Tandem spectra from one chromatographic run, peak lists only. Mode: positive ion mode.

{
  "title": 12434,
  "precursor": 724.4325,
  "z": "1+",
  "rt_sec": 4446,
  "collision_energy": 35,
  "masses": [207.1057, 218.9582, 234.9885, 251.0111, 263.0455, 278.9097, 322.9510, 367.1121, 411.0801, 688.8024],
  "heights": [370, 571, 749, 999, 922, 770, 526, 510, 380, 524]
}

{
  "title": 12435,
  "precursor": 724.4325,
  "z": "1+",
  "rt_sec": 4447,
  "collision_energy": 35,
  "masses": [207.0053, 219.0368, 234.9412, 251.0179, 263.0051, 278.9244, 322.9943, 367.0710, 410.9510, 689.0113],
  "heights": [389, 382, 999, 999, 779, 933, 610, 490, 577, 580]
}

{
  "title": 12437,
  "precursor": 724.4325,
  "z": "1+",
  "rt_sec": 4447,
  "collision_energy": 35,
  "masses": [235.0046, 236.0625, 251.0368, 252.9715, 264.1361, 278.9739, 366.9921, 410.9734, 412.1229, 689.9151],
  "heights": [999, 615, 621, 474, 495, 693, 751, 445, 490, 649]
}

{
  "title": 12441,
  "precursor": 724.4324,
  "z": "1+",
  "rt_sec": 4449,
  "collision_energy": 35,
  "masses": [207.0319, 219.0143, 235.0188, 251.0086, 262.9634, 279.0272, 322.9733, 366.9549, 410.9786, 688.9345],
  "heights": [293, 540, 999, 949, 717, 551, 474, 636, 457, 670]
}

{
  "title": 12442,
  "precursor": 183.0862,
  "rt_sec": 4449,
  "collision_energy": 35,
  "masses": [69.0026, 86.9950, 98.8780, 110.9733, 123.0530, 128.9801, 141.9232, 146.9426, 155.0018, 164.9492],
  "heights": [33, 12, 29, 32, 21, 129, 77, 644, 13, 999]
}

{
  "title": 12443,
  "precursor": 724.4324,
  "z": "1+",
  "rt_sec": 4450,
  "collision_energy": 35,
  "masses": [219.0581, 234.9885, 251.0214, 252.1019, 253.1407, 265.0866, 278.9174, 366.9957, 689.4339, 690.0851],
  "heights": [468, 999, 491, 864, 634, 481, 627, 707, 602, 967]
}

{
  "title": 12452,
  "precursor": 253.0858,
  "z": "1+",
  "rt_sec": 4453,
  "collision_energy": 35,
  "masses": [128.9346, 151.0300, 151.8855, 166.9464, 168.9431, 197.0325, 225.1162, 235.2441, 237.9692, 238.9453],
  "heights": [121, 999, 31, 59, 36, 44, 111, 43, 156, 43]
}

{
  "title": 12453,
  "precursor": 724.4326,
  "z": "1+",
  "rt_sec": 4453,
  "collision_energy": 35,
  "masses": [218.8852, 220.0233, 235.0322, 251.1446, 253.0943, 263.1226, 278.8925, 366.9183, 411.9323, 689.9384],
  "heights": [294, 329, 999, 585, 329, 574, 477, 663, 319, 684]
}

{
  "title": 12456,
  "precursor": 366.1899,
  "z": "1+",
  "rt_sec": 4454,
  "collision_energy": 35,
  "masses": [122.0339, 123.8660, 178.1086, 243.2163, 277.0939, 279.2901, 320.2138, 330.2960, 348.1756, 349.0850],
  "heights": [32, 999, 14, 306, 210, 22, 21, 11, 141, 14]
}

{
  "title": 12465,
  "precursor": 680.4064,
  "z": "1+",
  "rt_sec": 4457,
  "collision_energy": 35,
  "masses": [207.0862, 219.0771, 235.0107, 251.1115, 263.0211, 278.9426, 306.9168, 323.0556, 367.1447, 644.9492],
  "heights": [544, 590, 999, 919, 633, 471, 264, 783, 804, 917]
}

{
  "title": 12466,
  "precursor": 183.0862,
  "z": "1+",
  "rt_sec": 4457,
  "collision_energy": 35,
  "masses": [68.8949, 98.9466, 111.0381, 123.0589, 129.0150, 142.0009, 147.0472, 164.9499],
  "heights": [38, 32, 27, 18, 117, 78, 607, 999]
}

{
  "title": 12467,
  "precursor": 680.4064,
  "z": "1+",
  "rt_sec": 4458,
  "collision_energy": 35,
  "masses": [234.9394, 251.0697, 262.9297, 279.0046, 301.1940, 322.9477, 366.9158, 549.1615, 644.7379, 645.8428],
  "heights": [689, 745, 719, 472, 857, 559, 999, 454, 613, 535]
}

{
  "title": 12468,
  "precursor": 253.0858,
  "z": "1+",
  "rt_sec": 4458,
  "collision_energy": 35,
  "masses": [129.0179, 129.9716, 150.9730, 151.9376, 197.1544, 224.9285, 226.1522, 236.1410, 238.0914, 239.1048],
  "heights": [82, 41, 999, 311, 55, 46, 65, 58, 122, 114]
}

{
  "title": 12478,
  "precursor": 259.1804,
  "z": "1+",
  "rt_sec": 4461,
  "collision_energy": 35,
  "masses": [144.0014, 160.9635, 242.1567],
  "heights": [999, 590, 327]
}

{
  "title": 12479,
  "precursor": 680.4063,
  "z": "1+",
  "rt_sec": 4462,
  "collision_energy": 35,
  "masses": [207.0478, 219.1112, 235.0304, 251.0943, 263.1098, 279.0488, 294.9756, 322.9617, 367.0283, 645.0070],
  "heights": [605, 489, 766, 999, 819, 471, 317, 561, 783, 563]
}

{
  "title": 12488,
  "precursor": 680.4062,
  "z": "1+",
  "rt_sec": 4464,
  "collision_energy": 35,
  "masses": [207.0727, 219.0822, 235.0243, 250.9780, 263.0756, 279.0802, 322.9519, 350.8111, 367.1006, 644.7966],
  "heights": [708, 697, 952, 908, 852, 766, 497, 403, 999, 931]
}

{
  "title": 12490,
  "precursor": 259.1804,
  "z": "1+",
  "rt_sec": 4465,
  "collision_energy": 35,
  "masses": [116.1103, 143.9966, 161.0152, 242.1689],
  "heights": [11, 999, 596, 334]
}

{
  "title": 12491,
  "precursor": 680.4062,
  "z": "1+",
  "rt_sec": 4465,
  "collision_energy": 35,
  "masses": [207.0309, 219.0259, 234.9248, 250.9994, 263.1123, 278.8872, 322.9164, 367.0452, 411.1052, 644.8377],
  "heights": [590, 478, 851, 999, 701, 495, 713, 907, 374, 812]
}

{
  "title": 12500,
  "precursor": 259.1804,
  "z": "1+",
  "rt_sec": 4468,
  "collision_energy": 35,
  "masses": [144.0277, 160.9212, 242.0865],
  "heights": [999, 585, 344]
}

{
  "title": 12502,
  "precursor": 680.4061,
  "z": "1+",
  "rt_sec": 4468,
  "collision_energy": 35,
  "masses": [207.0558, 219.0171, 234.9577, 251.0132, 263.0587, 279.1174, 323.1328, 366.9943, 411.1268, 644.8260],
  "heights": [631, 422, 884, 999, 787, 412, 636, 866, 359, 942]
}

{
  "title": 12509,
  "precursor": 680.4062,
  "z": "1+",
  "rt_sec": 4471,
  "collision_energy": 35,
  "masses": [234.9108, 236.0045, 251.0557, 253.0770, 264.0397, 278.8879, 322.9766, 367.0977, 368.0971, 646.0433],
  "heights": [831, 509, 675, 702, 526, 598, 718, 500, 628, 999]
}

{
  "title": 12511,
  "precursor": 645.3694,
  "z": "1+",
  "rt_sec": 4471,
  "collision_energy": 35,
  "masses": [251.2687, 265.2010, 280.3412, 393.3647, 424.7053, 594.1937, 602.9415, 609.0510, 627.0422, 636.3629],
  "heights": [482, 514, 286, 346, 578, 368, 437, 518, 999, 344]
}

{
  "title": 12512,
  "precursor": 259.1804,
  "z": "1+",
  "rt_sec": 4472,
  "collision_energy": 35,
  "masses": [143.9872, 145.0573, 160.9821, 162.0840, 215.1841, 242.0818, 243.1597],
  "heights": [581, 999, 363, 603, 17, 34, 639]
}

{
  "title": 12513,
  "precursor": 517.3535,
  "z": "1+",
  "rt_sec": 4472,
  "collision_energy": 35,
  "masses": [242.1155, 254.9613, 259.1207, 275.0401, 391.3198, 405.2881, 485.5399, 487.2184, 499.2449, 500.0471],
  "heights": [78, 33, 999, 36, 28, 31, 30, 35, 56, 47]
}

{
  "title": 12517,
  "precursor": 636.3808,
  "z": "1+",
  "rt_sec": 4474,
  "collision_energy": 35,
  "masses": [191.1043, 206.9947, 219.0064, 234.9495, 251.0901, 263.0115, 279.1233, 322.8920, 367.0155, 600.9576],
  "heights": [661, 496, 558, 793, 959, 527, 437, 912, 821, 999]
}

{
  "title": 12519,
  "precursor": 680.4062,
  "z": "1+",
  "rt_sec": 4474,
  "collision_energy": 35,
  "masses": [234.9419, 251.0019, 252.0428, 263.0363, 264.0478, 278.9604, 322.9063, 367.0519, 645.5160, 646.2313],
  "heights": [999, 559, 594, 590, 633, 626, 569, 893, 688, 612]
}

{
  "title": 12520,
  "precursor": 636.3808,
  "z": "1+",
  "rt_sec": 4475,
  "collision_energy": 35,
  "masses": [207.0804, 234.8680, 251.0413, 252.1354, 322.9502, 323.9310, 367.0826, 410.9090, 601.0736, 601.9389],
  "heights": [473, 657, 637, 521, 674, 455, 465, 392, 696, 999]
}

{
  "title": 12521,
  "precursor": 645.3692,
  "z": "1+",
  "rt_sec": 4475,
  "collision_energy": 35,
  "masses": [269.1287, 355.2544, 394.1125, 441.1481, 455.2753, 466.3663, 472.8627, 543.2751, 609.4328, 627.3816],
  "heights": [428, 446, 409, 638, 424, 592, 529, 445, 621, 999]
}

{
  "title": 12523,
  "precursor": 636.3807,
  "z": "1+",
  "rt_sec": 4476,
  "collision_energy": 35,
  "masses": [190.9484, 207.0138, 219.0734, 234.9423, 250.9785, 263.1140, 279.0065, 323.0327, 367.0436, 600.7866],
  "heights": [496, 461, 491, 797, 999, 576, 377, 819, 679, 916]
}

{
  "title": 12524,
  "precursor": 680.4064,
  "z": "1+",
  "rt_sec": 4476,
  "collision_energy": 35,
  "masses": [234.8617, 250.9993, 252.0306, 253.1364, 262.9797, 324.1910, 367.0158, 368.1042, 645.8987, 647.0458],
  "heights": [999, 614, 461, 488, 516, 474, 602, 582, 903, 523]
}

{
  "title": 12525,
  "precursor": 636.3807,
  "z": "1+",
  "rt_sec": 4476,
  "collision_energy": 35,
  "masses": [191.0289, 234.8703, 251.0836, 252.1710, 279.0569, 323.0121, 324.0403, 367.0173, 368.1024, 601.8751],
  "heights": [532, 670, 829, 559, 377, 659, 426, 485, 507, 999]
}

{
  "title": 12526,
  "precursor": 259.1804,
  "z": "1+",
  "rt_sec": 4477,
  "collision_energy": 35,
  "masses": [116.0280, 143.9635, 145.0516, 160.9947, 162.0737, 204.0459, 243.2562],
  "heights": [13, 599, 999, 443, 571, 10, 655]
}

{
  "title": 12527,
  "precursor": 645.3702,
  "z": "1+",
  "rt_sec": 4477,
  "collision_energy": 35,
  "masses": [277.2480, 367.4285, 377.3735, 409.3434, 523.4211, 524.8831, 557.2924, 589.4506, 627.3190, 636.5419],
  "heights": [291, 395, 302, 193, 263, 196, 465, 259, 999, 223]
}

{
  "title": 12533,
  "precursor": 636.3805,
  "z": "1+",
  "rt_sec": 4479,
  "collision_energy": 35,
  "masses": [191.0050, 206.9990, 219.0472, 234.9542, 251.0659, 263.0892, 278.9272, 322.9805, 367.0884, 601.0214],
  "heights": [586, 501, 404, 813, 999, 518, 427, 892, 664, 933]
}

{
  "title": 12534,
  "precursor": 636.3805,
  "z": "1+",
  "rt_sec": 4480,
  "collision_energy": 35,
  "masses": [190.9726, 218.9660, 234.9417, 251.0554, 263.0921, 278.9304, 322.9819, 367.0312, 601.0048, 602.0313],
  "heights": [674, 489, 921, 999, 586, 530, 996, 726, 891, 980]
}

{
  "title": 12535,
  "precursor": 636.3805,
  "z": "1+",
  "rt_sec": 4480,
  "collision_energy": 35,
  "masses": [235.0547, 251.1699, 252.2097, 253.1208, 265.1715, 279.0026, 322.9980, 367.1443, 601.8906, 602.9736],
  "heights": [661, 618, 532, 646, 600, 487, 740, 520, 468, 999]
}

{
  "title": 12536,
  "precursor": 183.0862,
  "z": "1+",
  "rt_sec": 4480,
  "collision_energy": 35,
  "masses": [68.9150, 98.9973, 111.0201, 123.0742, 129.0323, 141.8325, 146.9723, 164.9690],
  "heights": [40, 27, 36, 14, 109, 59, 609, 999]
}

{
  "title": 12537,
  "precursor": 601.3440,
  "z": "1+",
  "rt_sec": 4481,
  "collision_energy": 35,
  "masses": [223.2359, 321.2014, 483.6750, 508.5807, 509.4238, 541.8491, 569.3897, 582.5912, 583.2217, 583.8802],
  "heights": [178, 150, 119, 340, 506, 115, 123, 115, 999, 135]
}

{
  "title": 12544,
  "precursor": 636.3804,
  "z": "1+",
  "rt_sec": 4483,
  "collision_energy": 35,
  "masses": [191.0027, 234.9843, 251.9812, 253.1747, 265.0982, 322.9282, 367.0233, 369.0474, 602.3121, 603.1345],
  "heights": [526, 933, 597, 732, 515, 824, 632, 620, 999, 907]
}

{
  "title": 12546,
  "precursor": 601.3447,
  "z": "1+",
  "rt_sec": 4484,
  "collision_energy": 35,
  "masses": [301.2653, 375.2411, 387.2829, 469.3819, 483.1151, 509.6563, 542.9824, 544.0217, 552.3420, 583.3970],
  "heights": [194, 270, 194, 202, 194, 318, 194, 200, 377, 999]
}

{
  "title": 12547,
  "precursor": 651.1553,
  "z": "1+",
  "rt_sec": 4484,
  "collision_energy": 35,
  "masses": [271.0887, 313.1840, 403.2440, 433.1360, 475.1447, 519.1123, 565.0927, 633.3594],
  "heights": [999, 10, 32, 52, 40, 596, 59, 13]
}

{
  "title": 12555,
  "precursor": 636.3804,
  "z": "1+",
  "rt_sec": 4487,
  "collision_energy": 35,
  "masses": [191.0206, 221.0358, 235.1210, 252.2092, 253.0958, 322.9627, 324.9685, 366.9484, 368.0524, 602.8814],
  "heights": [349, 330, 404, 410, 591, 562, 340, 434, 333, 999]
}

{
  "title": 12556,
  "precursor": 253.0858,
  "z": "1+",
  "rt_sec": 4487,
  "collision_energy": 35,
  "masses": [103.0027, 129.0058, 150.9950, 151.9967, 169.1107, 197.0970, 225.1578, 235.1428, 238.1483, 239.0631],
  "heights": [28, 132, 999, 33, 27, 75, 125, 57, 157, 27]
}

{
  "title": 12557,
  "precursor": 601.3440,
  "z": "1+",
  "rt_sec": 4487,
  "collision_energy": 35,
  "masses": [253.0517, 271.2737, 381.1627, 443.3565, 502.2737, 507.2863, 508.3321, 509.5552, 547.5541, 583.4445],
  "heights": [309, 294, 293, 441, 336, 371, 657, 990, 400, 999]
}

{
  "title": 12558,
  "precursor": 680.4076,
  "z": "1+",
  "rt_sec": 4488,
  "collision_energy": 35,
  "masses": [207.0912, 218.9901, 235.1406, 251.0945, 263.0974, 279.0690, 322.9818, 366.9862, 454.9715, 644.7570],
  "heights": [578, 458, 609, 953, 780, 649, 383, 630, 321, 999]
}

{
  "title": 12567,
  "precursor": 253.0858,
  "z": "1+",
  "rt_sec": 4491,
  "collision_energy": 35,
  "masses": [103.0120, 128.9759, 150.9898, 152.0699, 167.1284, 197.1421, 206.9731, 225.2067, 235.1895, 238.1251],
  "heights": [26, 103, 999, 36, 41, 88, 34, 106, 51, 143]
}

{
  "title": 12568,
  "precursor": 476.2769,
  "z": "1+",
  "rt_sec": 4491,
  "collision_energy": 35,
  "masses": [243.1839, 261.3263, 271.0865, 272.2595, 335.2929, 415.2549, 433.0890, 440.9121, 458.1854, 459.2971],
  "heights": [14, 55, 20, 18, 865, 112, 16, 14, 999, 24]
}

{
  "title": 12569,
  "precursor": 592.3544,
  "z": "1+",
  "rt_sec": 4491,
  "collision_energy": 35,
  "masses": [191.0251, 207.1217, 219.0245, 235.0319, 251.0799, 263.0407, 278.9256, 322.9904, 367.1332, 557.0169],
  "heights": [358, 339, 321, 584, 521, 404, 435, 826, 402, 999]
}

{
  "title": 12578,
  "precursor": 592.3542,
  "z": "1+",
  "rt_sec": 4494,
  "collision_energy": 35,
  "masses": [191.0490, 207.0677, 218.9517, 234.9539, 251.0674, 263.0901, 278.9214, 323.0418, 366.9749, 556.8407],
  "heights": [358, 290, 334, 467, 488, 330, 363, 719, 384, 999]
}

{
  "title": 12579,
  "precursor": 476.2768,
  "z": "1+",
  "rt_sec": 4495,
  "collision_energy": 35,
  "masses": [272.1682, 317.2012, 335.2486, 415.1967, 433.1798, 441.1613, 458.2151],
  "heights": [16, 10, 776, 97, 15, 24, 999]
}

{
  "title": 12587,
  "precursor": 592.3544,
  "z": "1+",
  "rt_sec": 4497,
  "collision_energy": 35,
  "masses": [190.9909, 219.0715, 234.8814, 251.0430, 263.0146, 278.9719, 294.9685, 323.0076, 366.9534, 556.8182],
  "heights": [388, 296, 565, 538, 333, 296, 254, 794, 410, 999]
}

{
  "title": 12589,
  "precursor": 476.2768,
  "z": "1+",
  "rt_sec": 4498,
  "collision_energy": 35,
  "masses": [261.2876, 304.3113, 335.3828, 415.1964, 433.1110, 458.1658, 459.1029],
  "heights": [52, 13, 800, 107, 13, 999, 15]
}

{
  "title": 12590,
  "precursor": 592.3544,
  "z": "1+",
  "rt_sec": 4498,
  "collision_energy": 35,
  "masses": [191.0055, 234.9144, 235.9283, 251.0877, 252.0719, 279.0079, 323.0743, 324.0966, 368.1219, 557.9209],
  "heights": [240, 360, 210, 302, 293, 178, 367, 296, 252, 999]
}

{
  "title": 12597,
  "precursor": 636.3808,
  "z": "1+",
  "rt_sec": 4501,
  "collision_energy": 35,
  "masses": [190.9384, 207.1131, 219.0097, 234.9908, 251.0643, 263.0812, 278.8550, 323.0299, 367.0441, 600.8505],
  "heights": [604, 463, 506, 796, 844, 495, 491, 920, 567, 999]
}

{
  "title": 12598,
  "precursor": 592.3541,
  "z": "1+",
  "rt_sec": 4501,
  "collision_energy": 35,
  "masses": [190.9592, 234.9740, 251.0948, 252.1376, 278.9956, 323.0793, 324.0198, 368.1238, 557.1265, 558.0269],
  "heights": [247, 325, 281, 240, 201, 335, 336, 198, 255, 999]
}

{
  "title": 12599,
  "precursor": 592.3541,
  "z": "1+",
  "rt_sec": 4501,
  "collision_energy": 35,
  "masses": [235.1673, 237.0942, 253.1284, 265.0604, 323.1853, 324.2471, 325.1447, 366.9646, 414.8352, 558.9736],
  "heights": [215, 205, 388, 215, 299, 245, 270, 217, 195, 999]
}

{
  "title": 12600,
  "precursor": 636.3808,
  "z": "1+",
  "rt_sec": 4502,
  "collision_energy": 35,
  "masses": [191.0032, 234.9746, 251.0553, 252.1235, 323.0086, 324.1031, 366.9155, 367.9833, 600.9849, 602.0147],
  "heights": [630, 766, 999, 539, 992, 641, 704, 469, 571, 967]
}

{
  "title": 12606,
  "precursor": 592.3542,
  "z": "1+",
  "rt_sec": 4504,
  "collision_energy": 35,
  "masses": [190.9531, 234.9268, 250.9802, 252.0745, 264.0888, 323.0036, 323.9539, 367.9570, 557.1754, 557.9816],
  "heights": [350, 406, 289, 420, 282, 449, 505, 337, 360, 999]
}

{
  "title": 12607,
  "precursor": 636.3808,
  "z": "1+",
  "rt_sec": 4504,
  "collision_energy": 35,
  "masses": [191.0012, 206.9747, 218.8949, 235.0394, 251.0423, 263.0026, 278.9991, 322.9638, 367.0532, 601.0442],
  "heights": [373, 494, 487, 523, 999, 522, 323, 739, 580, 558]
}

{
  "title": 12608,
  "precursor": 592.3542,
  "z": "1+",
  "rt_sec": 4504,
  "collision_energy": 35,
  "masses": [191.0692, 235.0259, 253.0810, 264.9471, 323.0372, 324.0279, 324.9667, 366.9459, 558.2704, 558.9468],
  "heights": [189, 298, 333, 316, 306, 210, 297, 275, 398, 999]
}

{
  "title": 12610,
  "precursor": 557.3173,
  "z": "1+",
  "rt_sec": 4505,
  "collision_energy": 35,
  "masses": [251.0915, 367.0950, 373.2711, 387.2407, 483.4067, 488.2701, 502.3515, 529.4330, 538.5651, 539.3788],
  "heights": [475, 614, 492, 592, 497, 468, 471, 999, 801, 961]
}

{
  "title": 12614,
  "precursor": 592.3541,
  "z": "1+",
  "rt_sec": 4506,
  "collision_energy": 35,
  "masses": [191.0421, 209.0616, 234.9165, 253.1582, 279.0677, 322.9941, 323.9267, 325.0132, 558.1259, 558.9933],
  "heights": [159, 187, 252, 320, 151, 292, 158, 292, 195, 999]
}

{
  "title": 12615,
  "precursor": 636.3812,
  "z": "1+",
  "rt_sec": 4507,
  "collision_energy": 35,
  "masses": [190.9485, 207.1022, 218.9437, 234.9450, 251.0774, 263.0723, 279.0342, 323.0959, 367.0851, 601.0314],
  "heights": [447, 340, 310, 553, 999, 639, 395, 680, 590, 712]
}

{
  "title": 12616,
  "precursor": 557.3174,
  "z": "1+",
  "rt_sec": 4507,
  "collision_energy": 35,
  "masses": [197.0240, 221.0277, 235.1455, 367.2596, 373.4337, 457.2625, 476.4194, 529.3120, 534.4925, 539.3670],
  "heights": [274, 258, 250, 257, 209, 203, 261, 662, 453, 999]
}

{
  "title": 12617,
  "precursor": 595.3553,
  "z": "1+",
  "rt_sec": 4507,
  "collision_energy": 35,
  "masses": [237.0019, 253.0873, 254.0302, 264.9837, 301.1410, 324.0670, 325.2027, 370.0485, 559.4101, 560.0762],
  "heights": [207, 478, 201, 376, 231, 290, 326, 208, 258, 999]
}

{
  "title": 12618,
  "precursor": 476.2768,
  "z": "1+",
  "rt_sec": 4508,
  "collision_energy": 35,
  "masses": [262.1992, 271.1985, 273.0314, 305.3777, 336.3607, 415.4114, 416.3288, 434.2815, 442.3236, 459.2388],
  "heights": [20, 18, 26, 24, 669, 13, 77, 19, 14, 999]
}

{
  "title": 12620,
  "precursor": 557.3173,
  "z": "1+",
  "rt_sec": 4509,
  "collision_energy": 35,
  "masses": [181.1218, 195.2459, 233.0022, 295.0567, 345.1442, 355.7527, 497.5084, 529.4293, 538.6301, 539.3612],
  "heights": [311, 386, 399, 260, 262, 287, 268, 691, 468, 999]
}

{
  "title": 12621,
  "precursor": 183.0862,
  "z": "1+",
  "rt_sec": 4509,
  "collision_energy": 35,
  "masses": [68.9484, 86.9137, 98.9337, 111.0574, 123.1067, 129.0334, 141.9728, 146.9989, 164.9424],
  "heights": [38, 10, 28, 40, 19, 100, 56, 612, 999]
}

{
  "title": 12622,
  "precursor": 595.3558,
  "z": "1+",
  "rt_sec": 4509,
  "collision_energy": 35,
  "masses": [237.0365, 253.0639, 265.1522, 324.1042, 325.0640, 326.0466, 367.0450, 559.1425, 560.0586, 577.2958],
  "heights": [362, 257, 303, 283, 395, 306, 245, 349, 999, 227]
}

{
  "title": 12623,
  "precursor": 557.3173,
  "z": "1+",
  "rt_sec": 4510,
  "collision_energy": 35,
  "masses": [208.1425, 413.2148, 416.8066, 424.3307, 476.8403, 498.2983, 504.7571, 523.2712, 539.4889, 540.7437],
  "heights": [251, 207, 235, 399, 231, 925, 203, 295, 999, 848]
}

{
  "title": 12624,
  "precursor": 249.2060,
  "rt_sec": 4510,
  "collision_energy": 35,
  "masses": [114.8385, 116.9590, 173.1521, 174.8831, 188.9708, 193.1932, 207.0753, 220.9841, 231.1153, 234.0874],
  "heights": [366, 121, 999, 81, 44, 47, 50, 36, 222, 69]
}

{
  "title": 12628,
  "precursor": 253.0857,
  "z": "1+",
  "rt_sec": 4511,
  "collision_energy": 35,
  "masses": [129.0253, 151.0086, 152.0310, 169.1167, 185.0809, 197.1723, 217.1704, 225.1030, 235.1507, 238.0585],
  "heights": [92, 999, 40, 32, 41, 41, 31, 87, 90, 199]
}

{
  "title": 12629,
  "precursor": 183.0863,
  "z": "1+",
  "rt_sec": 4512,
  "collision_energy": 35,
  "masses": [68.9885, 99.0232, 110.9980, 123.0532, 128.9900, 141.9778, 146.9842, 165.0177],
  "heights": [41, 35, 31, 14, 105, 59, 588, 999]
}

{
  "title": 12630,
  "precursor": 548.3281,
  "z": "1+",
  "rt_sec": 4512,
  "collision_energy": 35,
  "masses": [191.1003, 207.0692, 219.0117, 235.1418, 250.9984, 263.1386, 279.1201, 294.9119, 323.0118, 512.8503],
  "heights": [151, 206, 117, 175, 411, 158, 150, 145, 367, 999]
}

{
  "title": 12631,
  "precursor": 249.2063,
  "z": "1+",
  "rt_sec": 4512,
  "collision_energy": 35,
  "masses": [100.9863, 114.9761, 116.8826, 173.0730, 175.0715, 189.0099, 190.9529, 192.9964, 221.0293, 231.0328],
  "heights": [65, 263, 125, 999, 108, 43, 43, 58, 33, 200]
}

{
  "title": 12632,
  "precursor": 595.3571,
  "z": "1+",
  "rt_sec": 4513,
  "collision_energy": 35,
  "masses": [191.0489, 209.0977, 235.0032, 253.0215, 254.0792, 301.1705, 324.0743, 324.9990, 559.0915, 560.1158],
  "heights": [216, 236, 178, 252, 213, 214, 214, 383, 331, 999]
}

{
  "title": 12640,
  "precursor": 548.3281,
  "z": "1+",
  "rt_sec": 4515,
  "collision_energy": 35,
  "masses": [191.0409, 207.1060, 234.9862, 251.0547, 263.1294, 278.9238, 295.0176, 322.9871, 350.8718, 512.9504],
  "heights": [151, 246, 254, 458, 207, 200, 160, 416, 149, 999]
}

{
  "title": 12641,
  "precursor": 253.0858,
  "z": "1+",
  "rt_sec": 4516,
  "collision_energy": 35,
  "masses": [129.0823, 150.9913, 152.1012, 167.0766, 179.0847, 185.1401, 197.1149, 225.0067, 235.2093, 238.1481],
  "heights": [116, 999, 29, 71, 34, 41, 46, 110, 101, 224]
}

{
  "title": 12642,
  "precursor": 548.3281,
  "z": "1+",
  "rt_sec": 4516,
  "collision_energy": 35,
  "masses": [207.1142, 234.9248, 251.0573, 278.9465, 294.9336, 322.8967, 350.8534, 512.0803, 512.8767, 513.9341],
  "heights": [181, 163, 315, 157, 149, 346, 114, 155, 999, 104]
}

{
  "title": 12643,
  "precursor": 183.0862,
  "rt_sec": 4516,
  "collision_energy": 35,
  "masses": [68.9828, 86.9107, 98.9850, 111.0043, 123.0630, 128.9266, 141.9537, 146.9623, 164.9126],
  "heights": [39, 13, 24, 34, 15, 116, 77, 610, 999]
}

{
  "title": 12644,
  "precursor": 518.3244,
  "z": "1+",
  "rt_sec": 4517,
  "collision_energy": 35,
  "masses": [184.0828, 271.0356, 487.3458, 500.3594],
  "heights": [999, 10, 27, 600]
}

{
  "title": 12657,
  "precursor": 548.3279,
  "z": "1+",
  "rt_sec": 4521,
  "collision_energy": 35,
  "masses": [207.0139, 218.9980, 234.9144, 251.0040, 263.1482, 278.9652, 294.9468, 322.9782, 512.2501, 512.9388],
  "heights": [283, 194, 275, 558, 221, 228, 235, 538, 216, 999]
}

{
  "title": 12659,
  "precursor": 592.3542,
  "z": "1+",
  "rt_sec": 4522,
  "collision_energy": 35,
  "masses": [191.0616, 207.0590, 219.1416, 235.0298, 251.0944, 263.1142, 278.9324, 322.9988, 367.1074, 556.8804],
  "heights": [335, 306, 269, 495, 459, 352, 355, 786, 349, 999]
}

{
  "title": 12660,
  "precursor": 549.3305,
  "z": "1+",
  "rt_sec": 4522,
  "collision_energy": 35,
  "masses": [207.0337, 219.0298, 235.0122, 251.0338, 263.1501, 278.9343, 294.9521, 322.9464, 350.8785, 512.8179],
  "heights": [169, 89, 138, 299, 107, 125, 126, 304, 113, 999]
}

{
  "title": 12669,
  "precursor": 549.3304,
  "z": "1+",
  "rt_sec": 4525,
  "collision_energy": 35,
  "masses": [190.9597, 207.1377, 234.9103, 251.0469, 263.0229, 278.9656, 294.9348, 322.9432, 512.1198, 512.9061],
  "heights": [115, 179, 171, 318, 129, 125, 156, 361, 145, 999]
}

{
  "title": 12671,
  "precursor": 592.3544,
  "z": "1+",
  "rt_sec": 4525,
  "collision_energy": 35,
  "masses": [191.0408, 207.0334, 218.9135, 234.9692, 251.0514, 263.0387, 279.0900, 323.1299, 366.9596, 556.9300],
  "heights": [476, 305, 288, 554, 633, 380, 355, 611, 431, 999]
}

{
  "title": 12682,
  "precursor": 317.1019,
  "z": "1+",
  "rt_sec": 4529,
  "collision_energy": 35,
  "masses": [231.0484, 232.1672, 233.0681],
  "heights": [82, 90, 999]
}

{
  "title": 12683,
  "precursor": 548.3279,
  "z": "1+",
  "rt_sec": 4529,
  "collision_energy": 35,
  "masses": [209.0077, 234.8775, 250.9902, 252.0794, 253.0129, 322.9646, 324.0798, 325.0054, 514.0251, 514.8912],
  "heights": [160, 136, 117, 144, 273, 233, 118, 188, 380, 999]
}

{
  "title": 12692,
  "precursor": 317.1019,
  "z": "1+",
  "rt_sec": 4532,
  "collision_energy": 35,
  "masses": [231.0617, 232.2377, 233.0305],
  "heights": [92, 108, 999]
}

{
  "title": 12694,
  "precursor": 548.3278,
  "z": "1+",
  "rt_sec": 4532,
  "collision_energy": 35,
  "masses": [207.0166, 208.1474, 235.0092, 251.0619, 252.0788, 323.0728, 324.0305, 513.0615, 513.9092, 515.0148],
  "heights": [97, 100, 96, 163, 175, 166, 213, 177, 999, 154]
}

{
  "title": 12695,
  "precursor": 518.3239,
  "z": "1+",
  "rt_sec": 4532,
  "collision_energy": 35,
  "masses": [183.9991, 431.0602, 487.2175, 500.3557],
  "heights": [999, 14, 33, 592]
}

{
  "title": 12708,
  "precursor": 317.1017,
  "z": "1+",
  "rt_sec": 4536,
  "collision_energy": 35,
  "masses": [231.0001, 231.9973, 233.0280],
  "heights": [87, 78, 999]
}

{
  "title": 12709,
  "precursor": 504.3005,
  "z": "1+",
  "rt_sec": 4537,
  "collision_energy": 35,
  "masses": [206.9850, 251.1308, 278.9571, 294.9373, 338.8333, 350.9029, 426.2803, 427.0100, 467.8236, 468.8612],
  "heights": [172, 304, 57, 105, 112, 64, 54, 102, 89, 999]
}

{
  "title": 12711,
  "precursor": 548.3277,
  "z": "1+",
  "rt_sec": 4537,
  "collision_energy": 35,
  "masses": [191.1003, 234.8857, 251.0971, 252.0800, 253.0320, 265.1788, 323.0546, 324.0684, 513.9077, 514.9274],
  "heights": [152, 140, 168, 199, 260, 131, 246, 226, 999, 702]
}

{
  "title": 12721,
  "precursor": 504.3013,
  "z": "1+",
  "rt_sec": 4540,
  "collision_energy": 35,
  "masses": [206.9675, 251.0921, 263.0454, 279.0190, 294.9612, 338.7902, 350.9448, 426.8475, 468.1869, 468.9850],
  "heights": [196, 348, 57, 81, 76, 118, 82, 97, 172, 999]
}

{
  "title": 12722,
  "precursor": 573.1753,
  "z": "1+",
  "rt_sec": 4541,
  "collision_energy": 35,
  "masses": [202.9410, 287.0940, 318.8764, 371.2662, 385.0377, 421.2061, 429.4500, 489.0797, 554.5980, 555.4554],
  "heights": [232, 999, 54, 100, 54, 61, 90, 131, 170, 400]
}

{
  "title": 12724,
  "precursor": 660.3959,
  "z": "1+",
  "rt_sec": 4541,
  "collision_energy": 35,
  "masses": [427.4326, 445.3528, 463.3805, 571.3973, 589.1459, 607.2861, 625.0172, 642.3397],
  "heights": [21, 251, 782, 14, 20, 999, 27, 19]
}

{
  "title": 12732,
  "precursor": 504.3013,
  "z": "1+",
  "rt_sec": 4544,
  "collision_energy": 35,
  "masses": [207.0125, 251.1007, 278.8932, 295.0212, 338.8481, 351.0389, 426.7979, 468.0118, 468.8647, 487.1481],
  "heights": [213, 364, 82, 78, 84, 71, 117, 114, 999, 69]
}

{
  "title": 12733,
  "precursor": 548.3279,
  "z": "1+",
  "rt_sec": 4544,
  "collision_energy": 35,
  "masses": [190.9644, 207.0244, 218.9767, 234.9406, 251.0953, 263.0299, 279.0572, 295.0637, 323.0437, 512.8692],
  "heights": [150, 267, 160, 264, 459, 185, 160, 179, 443, 999]
}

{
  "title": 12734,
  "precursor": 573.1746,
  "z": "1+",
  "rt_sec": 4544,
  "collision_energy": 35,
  "masses": [203.1035, 263.2136, 269.1852, 287.1026, 371.2052, 391.3111, 430.0549, 489.2864, 554.6413, 555.3443],
  "heights": [264, 32, 25, 999, 133, 22, 32, 62, 76, 168]
}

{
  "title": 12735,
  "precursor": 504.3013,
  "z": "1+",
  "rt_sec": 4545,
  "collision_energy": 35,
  "masses": [207.0078, 208.1028, 251.0543, 252.1286, 296.1802, 339.9909, 427.2896, 428.0376, 469.1877, 469.9918],
  "heights": [122, 105, 150, 229, 52, 90, 62, 84, 314, 999]
}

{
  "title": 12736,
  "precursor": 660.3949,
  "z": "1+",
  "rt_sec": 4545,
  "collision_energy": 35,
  "masses": [445.4274, 463.3216, 571.4308, 589.1787, 607.2733, 625.2368, 642.3478],
  "heights": [186, 830, 16, 22, 999, 16, 20]
}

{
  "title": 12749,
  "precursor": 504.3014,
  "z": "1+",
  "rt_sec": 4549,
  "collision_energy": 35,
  "masses": [206.9552, 208.1273, 251.0518, 252.1746, 278.8973, 296.0952, 339.8263, 427.9362, 469.3065, 469.9725],
  "heights": [121, 165, 206, 270, 58, 64, 79, 121, 324, 999]
}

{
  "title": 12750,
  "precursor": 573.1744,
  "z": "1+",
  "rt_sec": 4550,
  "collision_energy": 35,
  "masses": [202.0399, 202.9564, 269.1159, 287.1514, 353.0710, 371.1552, 429.8152, 489.0998, 554.5174, 555.3538],
  "heights": [14, 257, 57, 999, 22, 115, 19, 106, 37, 172]
}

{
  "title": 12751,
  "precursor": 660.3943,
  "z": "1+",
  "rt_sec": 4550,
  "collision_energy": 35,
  "masses": [427.4503, 445.4694, 463.3207, 571.3256, 589.3533, 607.3012, 625.3787, 642.1982],
  "heights": [14, 209, 816, 19, 22, 999, 33, 19]
}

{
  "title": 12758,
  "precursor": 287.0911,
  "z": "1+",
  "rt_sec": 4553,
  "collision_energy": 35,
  "masses": [200.9959, 202.9460],
  "heights": [14, 999]
}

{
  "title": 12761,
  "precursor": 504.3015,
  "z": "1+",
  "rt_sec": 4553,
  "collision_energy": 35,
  "masses": [207.0576, 208.0910, 251.0351, 252.0032, 296.0294, 339.7790, 351.9645, 428.0484, 469.2339, 469.9183],
  "heights": [103, 135, 145, 200, 80, 94, 65, 90, 287, 999]
}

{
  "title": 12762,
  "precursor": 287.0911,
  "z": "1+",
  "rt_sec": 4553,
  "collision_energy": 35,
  "masses": [203.0976, 204.1074, 204.9980],
  "heights": [371, 999, 96]
}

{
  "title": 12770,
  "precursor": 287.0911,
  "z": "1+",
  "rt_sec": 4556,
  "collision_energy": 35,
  "masses": [201.0155, 202.3214, 202.9619],
  "heights": [19, 40, 999]
}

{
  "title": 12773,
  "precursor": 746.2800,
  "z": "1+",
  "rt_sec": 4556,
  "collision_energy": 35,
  "masses": [434.3685, 467.4485, 520.2883, 553.8486, 602.6203, 604.6257, 615.0286, 628.1859, 728.6112, 737.0940],
  "heights": [369, 466, 334, 629, 884, 314, 360, 334, 999, 324]
}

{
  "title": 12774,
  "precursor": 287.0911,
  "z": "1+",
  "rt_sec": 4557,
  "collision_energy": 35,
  "masses": [202.1941, 203.0843, 204.0916, 204.9907],
  "heights": [24, 395, 999, 162]
}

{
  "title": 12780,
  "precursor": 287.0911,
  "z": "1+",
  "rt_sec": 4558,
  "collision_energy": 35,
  "masses": [201.0309, 202.9639],
  "heights": [13, 999]
}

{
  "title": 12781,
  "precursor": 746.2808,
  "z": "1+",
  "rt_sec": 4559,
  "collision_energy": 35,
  "masses": [492.7907, 517.0436, 569.5003, 573.2139, 602.8078, 604.1063, 682.3181, 693.2274, 727.2188, 728.2191],
  "heights": [529, 618, 460, 380, 706, 454, 844, 381, 999, 937]
}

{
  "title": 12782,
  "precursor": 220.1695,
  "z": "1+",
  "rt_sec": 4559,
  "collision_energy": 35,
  "masses": [104.9408, 121.9757],
  "heights": [251, 999]
}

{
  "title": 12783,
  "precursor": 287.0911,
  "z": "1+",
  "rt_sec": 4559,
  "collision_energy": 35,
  "masses": [203.0516, 204.0292, 205.0112],
  "heights": [417, 999, 117]
}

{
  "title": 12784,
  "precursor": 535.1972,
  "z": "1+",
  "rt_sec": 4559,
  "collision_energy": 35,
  "masses": [163.1489, 177.0735, 252.9510, 287.2294, 372.9716, 475.8372, 489.0809, 491.2542, 517.4547, 520.0546],
  "heights": [679, 506, 247, 253, 999, 729, 381, 384, 463, 318]
}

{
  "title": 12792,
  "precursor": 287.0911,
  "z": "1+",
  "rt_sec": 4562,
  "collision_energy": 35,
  "masses": [201.1096, 202.9616, 204.0027],
  "heights": [17, 999, 433]
}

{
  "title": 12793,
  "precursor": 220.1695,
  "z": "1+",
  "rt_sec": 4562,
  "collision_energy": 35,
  "masses": [104.9709, 121.9343],
  "heights": [236, 999]
}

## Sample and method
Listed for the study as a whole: Petroselinum crispum, blank sample
Mass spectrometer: LTQ-FT (Thermo Fisher Scientific)
Run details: treatment: greenhouse grown, 34S labeled; organism: Petroselinum crispum; cultivar: Paramount; tissue: shoot
Title: LC-MS analysis of parsley
Repository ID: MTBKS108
